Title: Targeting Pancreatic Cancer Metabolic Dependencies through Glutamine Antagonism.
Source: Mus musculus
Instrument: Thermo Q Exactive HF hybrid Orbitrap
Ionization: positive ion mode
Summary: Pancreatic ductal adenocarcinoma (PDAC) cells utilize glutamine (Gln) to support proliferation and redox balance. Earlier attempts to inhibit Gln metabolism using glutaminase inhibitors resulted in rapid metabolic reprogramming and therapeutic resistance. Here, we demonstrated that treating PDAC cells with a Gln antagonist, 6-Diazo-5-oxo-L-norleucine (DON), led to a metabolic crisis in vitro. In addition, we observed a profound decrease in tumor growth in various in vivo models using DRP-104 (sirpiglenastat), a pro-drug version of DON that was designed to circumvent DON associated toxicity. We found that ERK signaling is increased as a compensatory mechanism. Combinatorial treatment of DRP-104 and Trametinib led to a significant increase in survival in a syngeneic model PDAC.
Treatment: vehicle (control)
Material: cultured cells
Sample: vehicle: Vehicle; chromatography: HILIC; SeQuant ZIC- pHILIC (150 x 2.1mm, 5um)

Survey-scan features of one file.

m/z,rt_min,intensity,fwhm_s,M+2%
205.0816,8.20,3.2e4,15,-
327.1653,8.20,3.2e4,38,-
103.9557,8.22,1.1e5,130,-
129.1022,8.22,8.6e4,16,-
78.0482,8.22,8.6e4,5,-
176.0376,8.22,4.2e4,20,-
193.0948,8.22,3.9e4,53,-
192.0242,8.22,3.4e4,8,-
100.1124,8.22,3.4e4,75,-
835.6641,8.22,3.1e4,25,-
215.0937,8.24,1.8e5,94,-
139.0501,8.24,1.4e5,21,-
161.0920,8.24,1.1e5,18,-
121.9663,8.24,4.0e4,47,-
820.6415,8.24,3.3e4,17,-
322.1864,8.26,5.3e4,20,-
385.2545,8.26,4.5e4,22,-
212.8261,8.26,4.0e4,17,-
339.6198,8.26,3.8e4,34,-
214.1260,8.26,3.2e4,63,-
78.0265,8.28,8.5e4,9,-
78.0493,8.28,8.3e4,13,-
212.0339,8.28,5.0e4,9,-
237.9107,8.28,4.3e4,67,-
811.6000,8.28,3.7e4,64,-
121.9784,8.28,3.3e4,51,-
95.0859,8.28,3.2e4,30,-
261.1441,8.28,3.2e4,17,-
78.0375,8.30,6.1e4,16,-
410.1635,8.30,3.2e4,35,-
121.9351,8.32,9.4e4,9,-
121.9133,8.32,7.5e4,12,-
121.9568,8.32,7.2e4,14,-
423.1813,8.34,2.1e5,73,11
455.1652,8.34,6.3e4,20,-
487.7455,8.34,5.3e4,25,-
284.1597,8.34,4.0e4,37,-
294.1807,8.34,3.3e4,17,-
78.0486,8.36,6.6e4,7,-
168.0654,8.36,5.3e4,17,-
84.0814,8.36,4.1e4,21,-
341.1812,8.36,3.4e4,14,-
213.1226,8.39,2.0e5,153,-
121.9557,8.39,9.2e4,20,-
112.0291,8.39,6.6e4,17,-
121.9326,8.39,6.0e4,12,-
126.0550,8.39,5.6e4,19,-
144.0656,8.41,1.2e5,16,-
78.0495,8.41,6.7e4,9,-
78.0260,8.41,6.5e4,11,-
205.0900,8.41,5.0e4,18,-
217.1067,8.41,3.2e4,42,-
282.0480,8.43,1.6e5,17,-
222.0971,8.43,1.5e5,18,-
96.0448,8.43,6.8e4,21,-
212.0404,8.45,1.8e5,12,-
227.1137,8.45,1.2e5,22,-
121.9124,8.45,7.5e4,16,-
212.8279,8.45,4.5e4,55,-
509.1589,8.48,1.4e5,14,-
113.0478,8.48,1.3e5,16,-
94.0404,8.48,3.7e4,16,-
288.0558,8.48,3.6e4,18,-
212.1509,8.50,1.8e5,18,-
121.9358,8.50,9.7e4,9,-
78.0501,8.50,7.6e4,5,-
78.0271,8.50,7.0e4,8,-
121.9579,8.50,6.6e4,18,-
78.0390,8.50,5.9e4,5,-
95.0244,8.50,3.6e4,22,-
245.0824,8.50,3.3e4,22,-
245.0894,8.50,3.2e4,14,-
111.0556,8.52,8.5e4,20,-
121.9135,8.52,7.9e4,5,-
78.0507,8.52,6.3e4,8,-
252.0480,8.52,4.8e4,35,-
119.0163,8.54,4.2e4,14,-
205.1179,8.54,4.1e4,18,-
217.1068,8.54,3.5e4,26,-
191.1025,8.56,9.5e4,25,-
171.1378,8.56,4.3e4,83,-
194.0480,8.61,9.7e4,23,-
224.1125,8.61,9.3e4,22,-
417.1227,8.61,6.8e4,12,-
211.9818,8.61,4.8e4,15,-
282.1052,8.61,3.1e4,21,-
212.1265,8.63,4.4e4,23,-
260.1236,8.63,3.5e4,25,-
152.0222,8.65,6.5e4,19,-
229.1545,8.65,5.0e4,21,-
295.1279,8.65,5.0e4,23,-
217.0680,8.65,4.5e4,17,-
444.2799,8.65,3.3e4,21,-
121.9106,8.67,7.1e4,6,-
78.0367,8.67,5.0e4,6,-
193.1336,8.67,4.2e4,61,-
212.7694,8.67,3.2e4,47,-
244.1286,8.67,3.2e4,22,-
236.0724,8.69,2.1e5,62,-
121.9546,8.69,6.9e4,6,-
78.0258,8.69,6.9e4,12,-
121.9108,8.71,8.9e4,10,-
188.1109,8.71,7.9e4,19,-
175.0357,8.71,4.4e4,17,-
405.1982,8.71,3.4e4,51,-
153.0406,8.73,1.0e5,15,-
303.1051,8.73,7.5e4,13,-
110.0351,8.73,6.2e4,18,-
196.0205,8.73,5.3e4,17,-
215.0644,8.73,3.9e4,15,-
385.1251,8.76,2.2e5,15,-
212.1509,8.76,2.0e5,13,-
257.1237,8.76,1.2e5,25,-
121.9332,8.76,1.1e5,15,-
128.9535,8.76,8.9e4,35,-
147.9836,8.76,5.5e4,56,-
357.6973,8.76,5.0e4,22,-
212.0340,8.76,4.9e4,27,-
596.2125,8.76,4.5e4,14,-
363.1428,8.76,4.2e4,11,-
166.9750,8.76,3.8e4,33,-
332.1916,8.78,3.3e4,12,-
288.2021,8.80,2.1e5,26,-
228.1956,8.80,8.3e4,63,-
88.0761,8.82,9.6e4,7,-
170.0923,8.84,1.4e5,16,-
257.0736,8.86,9.2e4,16,-
221.1127,8.86,8.2e4,25,-
211.9829,8.86,5.8e4,37,-
127.0502,8.89,6.6e4,20,-
211.3672,8.89,5.1e4,26,-
130.0863,8.89,3.8e4,14,-
786.1618,8.91,9.3e4,22,-
188.0541,8.91,7.1e4,16,-
487.7420,8.91,5.9e4,32,-
260.1962,8.91,5.2e4,30,-
211.4236,8.91,4.6e4,20,-
212.7692,8.91,4.1e4,29,-
78.0500,8.93,8.0e4,9,-
228.1959,8.93,5.9e4,15,-
339.1269,8.95,7.1e4,17,-
162.0500,8.95,7.0e4,12,-
78.0600,8.95,4.5e4,7,-
212.1267,8.95,4.4e4,8,-
212.0538,8.95,4.0e4,13,-
457.1283,8.95,3.7e4,12,-
373.1365,8.95,3.6e4,12,-
152.0913,8.95,3.4e4,13,-
212.1515,8.97,2.3e5,11,-
240.1086,8.97,1.2e5,15,-
748.6147,8.97,1.0e5,75,-
78.0256,8.97,9.4e4,11,-
121.9551,8.97,9.4e4,11,-
70.0658,8.97,8.8e4,5,-
206.1022,8.97,6.9e4,19,-
100.0945,8.97,3.1e4,9,-
121.9329,9.00,1.4e5,11,-
78.0263,9.00,9.7e4,15,-
83.0609,9.00,6.2e4,24,-
212.0620,9.00,4.3e4,20,-
257.1852,9.00,3.6e4,19,-
88.0761,9.02,9.8e4,8,-
119.0834,9.02,5.0e4,12,-
96.0811,9.02,4.3e4,16,-
317.1446,9.02,3.6e4,20,-
76.0885,9.04,1.2e5,16,-
270.1439,9.04,9.2e4,24,-
118.0629,9.04,7.8e4,12,-
212.8290,9.04,5.8e4,15,-
212.0334,9.04,3.3e4,19,-
168.0687,9.06,2.4e5,14,-
121.9105,9.06,1.1e5,27,-
78.0488,9.06,9.2e4,11,-
78.0597,9.06,5.4e4,26,-
257.1244,9.06,5.3e4,9,-
135.0300,9.09,2.0e5,16,-
121.9330,9.09,1.8e5,7,-
116.0932,9.09,1.6e5,4,-
78.0261,9.09,1.3e5,8,-
78.0478,9.09,1.2e5,5,-
78.0373,9.09,1.0e5,16,-
285.0952,9.09,7.5e4,14,-
746.5673,9.09,3.2e4,23,-
116.0933,9.11,2.1e5,8,-
117.0677,9.11,1.4e5,5,-
116.0474,9.11,1.1e5,8,-
495.1849,9.11,8.1e4,16,-
122.0594,9.11,6.1e4,12,-
153.0405,9.11,5.1e4,12,-
78.0542,9.11,3.1e4,24,-
78.0483,9.13,1.7e5,9,-
78.0251,9.13,1.4e5,7,-
78.0368,9.13,1.2e5,8,-
328.0618,9.13,9.5e4,19,-
121.9506,9.13,5.7e4,13,-
121.8887,9.13,5.1e4,15,-
78.0411,9.13,4.3e4,31,-
611.1521,9.13,3.8e4,11,-
78.0266,9.15,1.3e5,7,-
567.1883,9.15,7.8e4,15,-
115.1232,9.15,4.4e4,77,-
152.0228,9.15,4.3e4,15,-
364.1156,9.15,4.2e4,21,-
116.0862,9.15,4.1e4,18,-
143.0813,9.15,3.7e4,31,-
124.0887,9.17,2.0e5,7,-
116.0251,9.17,1.7e5,11,-
78.0271,9.17,1.5e5,6,-
123.0906,9.17,8.5e4,14,-
121.9657,9.17,4.7e4,28,-
728.2537,9.17,4.6e4,20,-
324.0520,9.17,4.6e4,16,-
113.1075,9.17,4.0e4,25,-
78.0036,9.17,3.6e4,29,-
399.1606,9.17,3.6e4,13,-
116.0987,9.17,3.6e4,13,-
130.1325,9.20,2.2e5,10,-
78.0487,9.20,1.9e5,6,-
116.1158,9.20,1.6e5,10,-
122.1333,9.20,1.1e5,16,-
78.0147,9.20,7.4e4,19,-
116.3677,9.20,7.4e4,11,-
78.0610,9.20,7.2e4,14,-
116.3666,9.20,7.1e4,10,-
194.0476,9.20,6.1e4,19,-
307.0770,9.20,4.3e4,19,-
122.4038,9.20,4.2e4,10,-
333.1709,9.23,2.2e5,18,-
78.0269,9.23,1.2e5,8,-
115.7761,9.23,8.0e4,10,-
98.0604,9.23,5.2e4,19,-
157.0970,9.23,5.1e4,8,-
121.7665,9.23,4.8e4,9,-
68.0502,9.23,4.7e4,14,-
225.0319,9.23,4.5e4,18,-
221.3055,9.23,3.6e4,16,-
74.0729,9.25,1.1e5,14,-
78.0597,9.25,8.4e4,11,-
115.7988,9.25,7.5e4,8,-
116.3436,9.25,6.0e4,14,-
80.0501,9.25,6.0e4,17,-
122.3788,9.25,4.8e4,12,-
221.0167,9.25,4.4e4,19,-
78.0030,9.25,4.2e4,37,-
121.7912,9.25,3.9e4,7,-
78.0478,9.27,2.1e5,4,-
78.0256,9.27,2.0e5,9,-
160.0343,9.27,8.7e4,9,-
78.0593,9.27,8.6e4,16,-
78.0139,9.27,8.3e4,8,-
78.0221,9.27,6.1e4,5,-
78.0534,9.27,5.3e4,25,-
487.5613,9.27,4.2e4,30,-
121.8664,9.27,4.1e4,20,-
138.0526,9.27,3.3e4,13,-
121.9553,9.29,2.1e5,15,-
149.0233,9.29,1.4e5,11,-
219.0182,9.29,1.1e5,12,-
78.0602,9.29,9.0e4,13,-
371.1207,9.29,6.3e4,11,-
121.9440,9.29,6.1e4,33,-
328.1608,9.29,5.3e4,23,-
79.0423,9.29,5.1e4,37,-
216.7712,9.29,3.5e4,21,-
75.0644,9.29,3.3e4,14,-
116.0941,9.31,1.9e5,10,-
78.0371,9.31,1.6e5,11,-
487.7384,9.31,1.3e5,20,-
940.8823,9.31,6.8e4,17,-
121.8890,9.31,6.5e4,30,-
166.0481,9.31,4.6e4,12,-
71.0628,9.31,3.7e4,12,-
93.7653,9.31,3.1e4,35,-
74.0792,9.31,3.1e4,16,-
78.0482,9.33,1.7e5,5,-
115.7749,9.33,8.7e4,16,-
940.7847,9.33,6.9e4,8,-
78.0426,9.33,5.7e4,14,-
78.0267,9.35,1.9e5,8,-
121.9358,9.35,1.8e5,9,-
78.0495,9.35,1.6e5,16,-
168.0686,9.35,1.2e5,15,-
122.1100,9.35,1.2e5,8,-
940.9833,9.35,1.0e5,18,-
189.1232,9.35,8.7e4,13,-
128.9538,9.35,7.5e4,9,-
116.3677,9.35,7.4e4,10,-
78.0303,9.35,4.0e4,13,-
121.9122,9.37,1.7e5,10,-
78.0386,9.37,1.4e5,9,-
78.0381,9.37,1.3e5,5,-
130.4831,9.37,5.7e4,12,-
125.1073,9.37,5.6e4,50,-
130.1195,9.37,5.2e4,17,-
237.9105,9.37,4.5e4,7,-
212.0389,9.39,1.8e5,23,-
130.2132,9.39,1.5e5,17,-
78.0499,9.39,1.5e5,8,-
130.0691,9.39,1.2e5,4,-
88.0762,9.39,9.9e4,21,-
132.1019,9.39,8.9e4,18,-
218.1126,9.39,8.5e4,7,-
808.5805,9.39,7.1e4,34,-
78.0257,9.41,1.5e5,6,-
244.0938,9.41,1.0e5,13,-
120.0808,9.41,3.4e4,8,-
121.9553,9.43,1.6e5,6,-
78.0483,9.43,1.6e5,7,-
121.9112,9.43,1.5e5,9,-
78.0371,9.43,1.2e5,8,-
126.0661,9.43,6.4e4,28,-
100.1125,9.43,3.6e4,10,-
836.6110,9.43,3.6e4,13,-
322.1864,9.43,3.4e4,11,-
121.9330,9.46,1.8e5,13,-
261.1437,9.46,6.2e4,21,-
175.0575,9.46,5.4e4,14,-
362.0847,9.46,5.3e4,13,-
809.5832,9.46,4.7e4,50,-
124.0392,9.46,4.0e4,26,-
73.0890,9.46,3.6e4,31,-
130.6138,9.46,3.5e4,21,-
366.1316,9.46,3.5e4,13,-
423.1812,9.48,1.7e5,66,-
218.1133,9.48,1.6e5,16,-
177.0868,9.48,1.1e5,17,-
748.6149,9.48,8.5e4,22,-
284.1343,9.48,7.6e4,18,-
78.0154,9.48,6.0e4,17,-
201.0866,9.48,5.4e4,8,-
200.1027,9.48,4.8e4,21,-
783.5676,9.48,4.4e4,35,-
121.9392,9.48,4.4e4,39,-
147.0761,9.48,4.0e4,14,-
110.0715,9.48,3.7e4,61,-
121.9343,9.51,2.1e5,13,-
212.0397,9.51,1.8e5,4,-
130.1048,9.51,1.4e5,13,-
78.0374,9.51,1.3e5,13,-
121.9576,9.51,1.2e5,12,-
130.1740,9.51,1.2e5,24,-
447.1583,9.51,8.2e4,27,-
130.1425,9.51,7.9e4,13,-
192.0865,9.51,7.7e4,6,-
130.1369,9.51,7.2e4,7,-
199.0687,9.51,5.4e4,28,-
194.1125,9.51,4.5e4,17,-
109.0650,9.51,3.1e4,9,-
168.0688,9.53,2.2e5,18,-
121.9119,9.53,1.6e5,7,-
78.0261,9.53,1.4e5,15,-
129.8078,9.53,1.3e5,16,-
130.5117,9.53,1.2e5,13,-
124.0852,9.53,1.1e5,16,-
487.7439,9.53,1.0e5,21,-
941.0830,9.53,8.2e4,18,-
78.0607,9.53,6.3e4,6,-
212.8287,9.53,5.7e4,11,-
129.8093,9.53,5.6e4,18,-
226.0793,9.53,4.5e4,21,-
130.1007,9.53,4.3e4,20,-
155.0703,9.53,3.8e4,18,-
126.0728,9.53,3.7e4,12,-
192.1554,9.53,3.7e4,11,-
121.9556,9.55,1.5e5,9,-
230.1129,9.55,1.3e5,18,-
173.0813,9.55,1.2e5,20,-
204.0632,9.55,9.5e4,17,-
129.0918,9.55,7.3e4,16,-
283.0532,9.55,6.3e4,20,-
78.0150,9.55,6.0e4,14,-
128.0708,9.55,4.6e4,17,-
243.0949,9.55,4.3e4,18,-
760.6174,9.55,3.5e4,24,-
487.9181,9.55,3.2e4,31,-
212.0387,9.57,2.0e5,9,-
101.0696,9.57,1.8e5,15,-
103.9557,9.57,1.2e5,45,-
144.0962,9.57,1.2e5,16,-
252.0948,9.57,1.1e5,12,-
88.0761,9.57,1.1e5,9,-
170.0923,9.57,9.7e4,16,-
941.1910,9.57,6.9e4,8,-
129.8361,9.57,6.6e4,28,-
212.2065,9.57,5.9e4,21,-
458.7213,9.57,5.9e4,21,-
130.4831,9.57,5.6e4,14,-
341.1811,9.57,4.9e4,19,-
749.6218,9.57,4.8e4,13,-
129.0644,9.57,4.1e4,14,-
121.9423,9.57,3.9e4,62,-
204.0977,9.57,3.7e4,16,-
78.0542,9.57,3.6e4,16,-
532.4375,9.57,3.6e4,13,-
132.1592,9.57,3.5e4,20,-
800.6499,9.57,3.4e4,19,-
212.7693,9.57,3.1e4,28,-
121.9612,9.57,3.1e4,8,-
226.0445,9.59,1.9e5,18,-
782.5648,9.59,1.2e5,34,-
